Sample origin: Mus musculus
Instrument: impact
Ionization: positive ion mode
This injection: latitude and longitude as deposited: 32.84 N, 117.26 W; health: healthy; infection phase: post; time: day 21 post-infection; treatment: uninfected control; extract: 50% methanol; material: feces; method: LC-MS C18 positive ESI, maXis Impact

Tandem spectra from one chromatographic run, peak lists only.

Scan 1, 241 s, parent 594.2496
{"data": {"126.0265": 23, "208.0675": 20, "227.1462": 17, "319.2449": 14, "335.2397": 26, "336.2429": 7, "337.2556": 46, "338.2587": 9, "460.2540": 20, "462.2692": 100, "463.2732": 22, "478.2645": 32, "479.2668": 10, "480.2781": 11}}

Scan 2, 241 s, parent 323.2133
{"data": {"103.0804": 21, "107.0915": 8, "109.1075": 5, "124.0806": 6, "131.0743": 100, "133.1060": 5, "136.0789": 29, "138.0953": 17, "145.1043": 7, "152.0758": 6, "160.0806": 6, "164.0740": 52, "165.0766": 6, "182.1186": 11}}

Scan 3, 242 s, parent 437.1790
{"data": {"72.0874": 5, "133.0891": 3, "206.1211": 3, "316.0620": 5, "318.0510": 3, "348.0875": 4, "349.0746": 8, "366.0980": 12, "367.1037": 3, "378.0989": 100, "379.1019": 25, "420.1457": 39, "421.1481": 11, "437.1726": 12}}

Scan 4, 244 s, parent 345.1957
{"data": {"273.1706": 100, "274.1740": 10, "275.1744": 2, "345.1910": 96}}

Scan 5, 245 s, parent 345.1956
{"data": {"273.1703": 100, "274.1734": 10, "345.1907": 85}}

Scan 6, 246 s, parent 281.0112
{"data": {"177.0153": 26, "181.9770": 48, "182.9797": 6, "189.0155": 92, "190.0184": 8, "191.0128": 5, "193.9767": 17, "232.9869": 47, "233.9903": 9, "235.0024": 63, "236.0073": 9, "236.9987": 6, "260.9821": 18, "278.9926": 100}}

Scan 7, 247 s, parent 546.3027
{"data": {"108.0160": 11, "126.0259": 7, "147.1209": 2, "152.0422": 15, "166.0575": 10, "180.0362": 24, "198.0491": 3, "238.0780": 100, "239.0811": 12, "240.0768": 4, "296.1212": 3}}

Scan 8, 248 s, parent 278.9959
{"data": {"176.0094": 5, "177.0161": 19, "181.9762": 43, "182.9765": 4, "189.0148": 100, "190.0177": 12, "191.0106": 5, "193.9768": 18, "232.9870": 49, "233.9900": 5, "235.0019": 42, "236.0065": 5, "260.9825": 15, "278.9923": 100}}

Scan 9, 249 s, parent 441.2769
{"data": {"117.0374": 5, "131.0731": 4, "137.0626": 6, "145.0328": 31, "146.0357": 3, "147.0464": 3, "149.0655": 4, "177.0584": 100, "178.0603": 7, "206.1203": 3, "250.1469": 14, "267.1737": 19}}

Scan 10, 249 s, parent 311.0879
{"data": {"92.0541": 22, "108.0488": 37, "127.0544": 3, "141.0569": 4, "154.0650": 12, "155.0723": 8, "156.0154": 41, "156.0807": 100, "157.0833": 7, "173.0622": 7, "218.0265": 7, "230.0831": 4, "245.1065": 12, "311.0835": 17}}

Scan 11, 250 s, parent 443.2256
{"data": {"117.0378": 5, "137.0628": 6, "145.0324": 38, "146.0349": 3, "149.0637": 5, "177.0582": 100, "178.0615": 11, "250.1462": 12, "251.1472": 2, "267.1732": 19, "268.1778": 3}}

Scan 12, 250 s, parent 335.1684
{"data": {"124.0813": 14, "166.0899": 22, "214.1230": 12, "227.1205": 23, "229.1363": 12, "240.0921": 17, "241.1013": 81, "242.1006": 14, "243.1147": 32, "255.1146": 58, "257.1319": 100, "258.1324": 14, "283.1107": 43, "285.1267": 70}}

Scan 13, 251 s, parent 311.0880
{"data": {"92.0545": 26, "108.0489": 48, "110.0650": 4, "141.0564": 5, "154.0657": 12, "155.0731": 8, "156.0158": 44, "156.0810": 100, "157.0829": 7, "173.0620": 9, "218.0267": 9, "230.0824": 5, "245.1070": 12, "311.0846": 16}}

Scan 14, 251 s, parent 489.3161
{"data": {"86.1016": 45, "116.0741": 35, "120.0847": 82, "138.0962": 9, "168.0707": 8, "182.0856": 7, "229.1588": 32, "233.1682": 100, "234.1705": 17, "261.1632": 56, "262.1661": 11, "263.1413": 10, "345.1460": 18, "349.1421": 9}}

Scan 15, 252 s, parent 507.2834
{"data": {"85.0338": 7, "119.0897": 7, "126.0261": 27, "137.0997": 7, "144.1066": 10, "175.1521": 8, "185.1369": 8, "203.1463": 15, "221.1570": 30, "381.2767": 14, "382.2614": 63, "383.2650": 18, "435.2594": 15, "507.2770": 100}}

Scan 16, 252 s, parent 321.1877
{"data": {"83.0905": 14, "108.0852": 77, "126.0955": 32, "136.0798": 72, "137.0843": 8, "148.0798": 33, "150.0956": 100, "151.0994": 9, "166.0911": 18, "168.1057": 71, "178.0907": 38, "194.0853": 19, "196.1004": 26, "233.1689": 8}}

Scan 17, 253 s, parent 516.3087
{"data": {"126.0261": 100, "147.1212": 13, "159.1211": 22, "161.1367": 24, "199.1522": 12, "208.0674": 18, "213.1672": 13, "319.2436": 21, "337.2549": 75, "338.2581": 18, "355.2659": 24, "462.2704": 69, "463.2716": 22, "480.2809": 21}}

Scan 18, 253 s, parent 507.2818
{"data": {"85.0331": 9, "119.0897": 8, "126.0259": 25, "144.1058": 9, "175.1517": 8, "185.1354": 12, "203.1465": 18, "221.1572": 23, "381.2788": 9, "382.2614": 52, "383.2639": 17, "435.2571": 26, "436.2639": 9, "507.2770": 100}}

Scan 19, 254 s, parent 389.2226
{"data": {"109.0684": 4, "119.0903": 4, "120.0854": 4, "121.1051": 5, "133.1048": 3, "147.1205": 3, "159.1215": 5, "199.1501": 3, "317.1958": 100, "318.2010": 15, "319.1981": 4, "331.2101": 5, "353.2478": 5, "389.2169": 90}}

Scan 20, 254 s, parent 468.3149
{"data": {"110.0756": 65, "112.0918": 5, "121.1062": 4, "147.1214": 5, "156.0811": 100, "157.0859": 10, "180.1053": 7, "213.1628": 4, "344.1730": 13, "345.1801": 10, "420.2903": 5, "422.3075": 12, "466.2934": 15, "468.3089": 85}}

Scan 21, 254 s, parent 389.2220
{"data": {"109.1052": 5, "121.1059": 5, "130.0694": 6, "135.1210": 5, "147.1198": 4, "161.0632": 4, "173.1334": 5, "253.0882": 5, "285.1148": 6, "317.1970": 84, "318.2005": 15, "319.1995": 4, "331.2136": 8, "389.2165": 100}}

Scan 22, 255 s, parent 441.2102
{"data": {"107.0898": 3, "117.0382": 6, "124.0449": 5, "131.0897": 3, "137.0632": 4, "145.0328": 25, "149.0661": 5, "149.0984": 3, "161.1014": 3, "177.0583": 100, "178.0620": 13, "248.1334": 3, "265.1611": 9, "266.1602": 3}}

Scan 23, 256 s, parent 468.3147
{"data": {"109.1060": 4, "110.0756": 44, "111.0799": 5, "147.1185": 4, "156.0809": 100, "157.0830": 9, "277.2184": 4, "342.1584": 5, "344.1753": 5, "345.1778": 4, "422.3045": 11, "466.2441": 4, "466.2928": 12, "468.3092": 67}}

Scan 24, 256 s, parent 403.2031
{"data": {"110.0740": 3, "133.1032": 2, "135.0837": 2, "135.1217": 2, "137.1015": 2, "147.1191": 2, "159.1233": 2, "273.1721": 11, "331.1758": 100, "332.1782": 15, "345.1888": 8, "348.2884": 3, "357.1628": 2, "365.3243": 3}}

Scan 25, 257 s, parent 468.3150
{"data": {"95.0636": 3, "109.1056": 4, "110.0759": 60, "111.0800": 4, "155.1104": 3, "156.0810": 100, "157.0838": 9, "180.1065": 8, "217.1355": 3, "244.1675": 3, "422.3040": 13, "423.3087": 4, "466.2939": 5, "468.3093": 87}}

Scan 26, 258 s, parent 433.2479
{"data": {"133.1045": 2, "144.0859": 2, "159.0962": 5, "171.1175": 2, "180.1055": 2, "255.2162": 2, "272.1784": 2, "303.1798": 2, "361.2224": 94, "362.2269": 22, "363.2312": 2, "369.1927": 2, "375.2371": 2, "433.2433": 100}}

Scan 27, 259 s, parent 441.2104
{"data": {"117.0379": 5, "145.0327": 34, "146.0357": 3, "149.0639": 4, "177.0587": 100, "178.0622": 12, "248.1325": 2, "265.1580": 9}}

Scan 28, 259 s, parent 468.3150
{"data": {"95.0652": 3, "110.0761": 52, "111.0807": 5, "149.1375": 3, "156.0811": 100, "157.0844": 7, "180.1058": 6, "277.2200": 3, "342.1591": 3, "422.3047": 17, "423.3046": 5, "424.3163": 3, "466.2917": 6, "468.3098": 81}}

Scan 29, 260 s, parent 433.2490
{"data": {"109.1040": 5, "120.0713": 5, "124.0428": 5, "131.0928": 4, "147.1207": 7, "159.1242": 6, "171.1229": 5, "173.1322": 5, "247.0875": 4, "351.1845": 11, "361.2227": 76, "362.2283": 15, "369.1981": 7, "433.2431": 100}}

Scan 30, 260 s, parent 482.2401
{"data": {"86.1013": 14, "112.0802": 8, "124.1168": 10, "126.0258": 6, "156.0816": 5, "169.1375": 14, "181.1379": 50, "182.1417": 9, "209.1315": 13, "225.1631": 100, "226.1673": 15, "253.1576": 22, "254.1602": 5, "279.1743": 21}}

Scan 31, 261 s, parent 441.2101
{"data": {"117.0377": 4, "145.0325": 31, "146.0356": 3, "149.0637": 4, "177.0587": 100, "178.0618": 11, "248.1313": 2, "265.1588": 9, "269.1925": 3}}

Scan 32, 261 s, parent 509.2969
{"data": {"85.0336": 18, "126.0260": 30, "144.1060": 13, "180.1053": 10, "195.1774": 7, "255.1743": 7, "259.1942": 23, "297.2097": 11, "330.1771": 14, "348.1857": 8, "383.2947": 9, "384.2773": 79, "385.2810": 21, "509.2912": 100}}

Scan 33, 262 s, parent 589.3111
{"data": {"343.1681": 100, "344.1736": 37, "345.1762": 3, "466.2356": 8, "467.2427": 8, "468.2506": 7, "469.2584": 4}}

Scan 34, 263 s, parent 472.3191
{"data": {"103.0802": 21, "110.0756": 11, "120.0867": 12, "121.1059": 9, "131.0746": 100, "151.1039": 11, "156.0813": 18, "164.0747": 31, "180.1053": 14, "182.0846": 14, "189.1164": 13, "405.2484": 43, "469.3123": 40, "470.3177": 15}}

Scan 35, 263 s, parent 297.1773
{"data": {"110.0656": 53, "124.0805": 98, "125.0878": 39, "136.0796": 42, "164.0747": 39, "211.1272": 62, "212.1312": 27, "225.1440": 35, "269.1307": 26, "270.1391": 31, "271.1469": 25, "283.1453": 24, "285.1616": 100, "286.1649": 28}}

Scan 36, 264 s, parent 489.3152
{"data": {"86.1013": 34, "116.0751": 23, "120.0851": 56, "121.0886": 5, "192.1063": 5, "229.1577": 21, "233.1680": 100, "234.1702": 17, "261.1630": 49, "262.1660": 11, "345.1451": 6, "349.1420": 5, "374.2451": 4, "419.2272": 4}}

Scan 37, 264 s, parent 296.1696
{"data": {"107.0539": 16, "110.0638": 28, "124.0788": 100, "125.0887": 38, "164.0744": 29, "211.1253": 37, "212.1326": 23, "225.1420": 19, "269.1345": 15, "270.1377": 19, "271.1454": 17, "283.1474": 17, "285.1616": 63, "286.1667": 16}}

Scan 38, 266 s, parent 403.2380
{"data": {"331.2117": 100, "332.2149": 16, "333.2184": 2, "403.2322": 81}}

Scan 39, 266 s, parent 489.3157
{"data": {"86.1013": 32, "116.0750": 30, "120.0849": 54, "121.0883": 6, "135.1208": 5, "171.1196": 4, "193.0912": 5, "229.1589": 17, "233.1683": 100, "234.1710": 15, "261.1629": 41, "262.1651": 7, "263.1399": 4, "419.2286": 14}}

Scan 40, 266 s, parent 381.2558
{"data": {"91.0604": 8, "103.0797": 19, "107.0891": 8, "119.0887": 9, "131.0744": 100, "132.0760": 8, "143.0933": 11, "145.1060": 9, "185.1007": 8, "185.1359": 10, "213.1316": 18, "231.1398": 20, "232.1440": 9, "379.2599": 14}}

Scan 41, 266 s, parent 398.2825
{"data": {"59.0570": 3, "81.0762": 3, "103.0795": 22, "117.0757": 3, "117.0941": 5, "119.0874": 4, "131.0739": 100, "132.0784": 8, "147.0852": 4, "147.1208": 4, "273.1874": 3, "309.0794": 5, "331.2107": 28, "379.3048": 3}}

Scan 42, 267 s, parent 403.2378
{"data": {"331.2118": 100, "332.2147": 17, "333.2179": 2, "403.2325": 79}}

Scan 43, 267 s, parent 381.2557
{"data": {"85.0703": 7, "93.0745": 5, "103.0792": 24, "107.0898": 6, "109.1057": 7, "131.0745": 100, "132.0781": 6, "143.0898": 5, "147.1221": 7, "185.1014": 6, "185.1382": 7, "213.1305": 13, "231.1403": 16, "379.2620": 10}}

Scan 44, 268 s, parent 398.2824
{"data": {"85.0702": 3, "103.0797": 19, "117.0963": 5, "131.0744": 100, "132.0772": 7, "175.1367": 3, "189.1152": 3, "263.0871": 2, "309.0784": 2, "331.2120": 29, "361.2892": 2, "364.2917": 2, "381.3157": 4}}

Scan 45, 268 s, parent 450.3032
{"data": {"95.0641": 7, "110.0752": 47, "133.0340": 6, "133.1053": 7, "137.0633": 19, "147.1222": 6, "156.0805": 31, "159.1217": 7, "211.1532": 8, "404.2933": 40, "405.2947": 10, "406.3077": 9, "447.2780": 7, "450.2989": 100}}

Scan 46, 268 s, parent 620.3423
{"data": {"206.1221": 12, "277.1947": 13, "373.1787": 58, "374.1819": 15, "454.2717": 11, "464.2207": 36, "465.2275": 35, "466.2348": 100, "467.2419": 49, "468.2491": 32, "472.2827": 10, "540.0052": 16, "589.3044": 24, "591.3192": 35}}

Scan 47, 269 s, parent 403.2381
{"data": {"331.2119": 100, "332.2154": 17, "333.2180": 2, "403.2327": 73}}

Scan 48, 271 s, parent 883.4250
{"data": {"250.1462": 8, "315.1358": 12, "323.0939": 68, "324.0975": 15, "422.1620": 14, "439.1884": 46, "440.1910": 13, "493.1989": 9, "589.2559": 19, "590.2584": 7, "617.2505": 100, "618.2537": 43, "619.2567": 7, "883.4152": 9}}

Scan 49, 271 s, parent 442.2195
{"data": {"131.0739": 15, "137.0634": 100, "157.1038": 10, "159.1193": 11, "177.0575": 31, "201.0575": 10, "250.1482": 31, "267.1726": 21, "291.0674": 11, "323.0939": 58, "324.1001": 14, "353.2498": 15, "422.1625": 12, "439.1911": 12}}

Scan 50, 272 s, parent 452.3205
{"data": {"110.0759": 60, "137.0624": 12, "145.1045": 8, "147.1201": 7, "156.0812": 46, "159.1208": 8, "253.1964": 14, "271.2082": 6, "397.3119": 9, "406.3084": 31, "407.3097": 12, "408.3255": 7, "450.2987": 12, "452.3141": 100}}

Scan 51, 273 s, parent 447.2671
{"data": {"110.0759": 5, "121.1054": 5, "124.0798": 15, "134.0312": 5, "140.1114": 9, "145.1052": 5, "147.1202": 5, "156.0808": 5, "223.1366": 5, "253.1969": 11, "271.2094": 6, "287.2003": 5, "375.2383": 100, "376.2415": 20}}

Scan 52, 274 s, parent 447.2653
{"data": {"110.0765": 5, "124.0805": 12, "133.1053": 3, "140.1112": 11, "145.1057": 4, "147.1205": 3, "156.0808": 5, "159.1219": 4, "185.1371": 3, "253.1966": 8, "271.2091": 5, "375.2381": 100, "376.2410": 18, "447.2593": 88}}

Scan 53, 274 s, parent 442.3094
{"data": {"103.0801": 39, "111.0592": 19, "124.0799": 23, "131.0744": 100, "137.0638": 27, "140.1095": 15, "145.1068": 12, "147.1204": 10, "177.0573": 14, "228.0545": 13, "242.0293": 11, "250.1489": 13, "260.0397": 12, "375.2382": 48}}

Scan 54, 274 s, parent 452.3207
{"data": {"110.0761": 38, "145.1064": 8, "156.0809": 39, "159.1209": 9, "213.1673": 7, "227.1843": 8, "253.1975": 14, "271.2096": 7, "397.3143": 15, "406.3095": 31, "407.3112": 10, "415.3241": 9, "450.3015": 10, "452.3150": 100}}

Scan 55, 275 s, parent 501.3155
{"data": {"86.1015": 8, "98.1011": 33, "99.1035": 3, "116.0753": 18, "132.0849": 13, "134.1007": 17, "217.1735": 59, "218.1770": 9, "229.1580": 9, "245.1682": 100, "246.1707": 18, "273.1628": 51, "274.1656": 11, "345.1470": 3}}

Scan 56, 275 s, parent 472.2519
{"data": {"144.1055": 9, "180.1045": 11, "269.1314": 10, "287.1411": 51, "288.1448": 9, "329.1523": 16, "330.1374": 18, "345.1478": 100, "346.1522": 22, "347.1627": 68, "348.1645": 19, "412.2267": 19, "413.2299": 7, "472.2459": 52}}

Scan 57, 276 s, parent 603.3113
{"data": {"116.0753": 16, "180.1060": 55, "200.0947": 20, "227.1061": 17, "228.0906": 9, "263.1436": 27, "295.1687": 13, "303.1727": 30, "313.1788": 100, "314.1816": 18, "317.1540": 15, "341.1743": 31, "486.2668": 11, "488.2379": 9}}

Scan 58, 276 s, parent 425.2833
{"data": {"109.1072": 13, "131.0741": 13, "145.0308": 15, "163.1156": 16, "165.0944": 100, "177.0582": 15, "255.0991": 45, "351.2366": 13, "369.2476": 28, "371.2639": 14, "387.2596": 14, "405.2680": 13, "423.2357": 13, "423.2823": 17}}

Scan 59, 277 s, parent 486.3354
{"data": {"103.0801": 7, "131.0743": 34, "145.1053": 7, "147.1207": 6, "152.0740": 6, "156.0801": 6, "271.1457": 11, "299.1400": 8, "331.1666": 28, "332.1678": 7, "359.1619": 100, "360.1649": 31, "361.1685": 9, "419.2635": 22}}

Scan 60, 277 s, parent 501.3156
{"data": {"98.1013": 22, "116.0751": 20, "126.0256": 28, "132.0837": 18, "134.1019": 18, "145.1039": 17, "217.1723": 56, "229.1603": 19, "245.1677": 100, "246.1710": 16, "273.1627": 48, "462.2666": 16, "464.2833": 19, "498.3204": 18}}
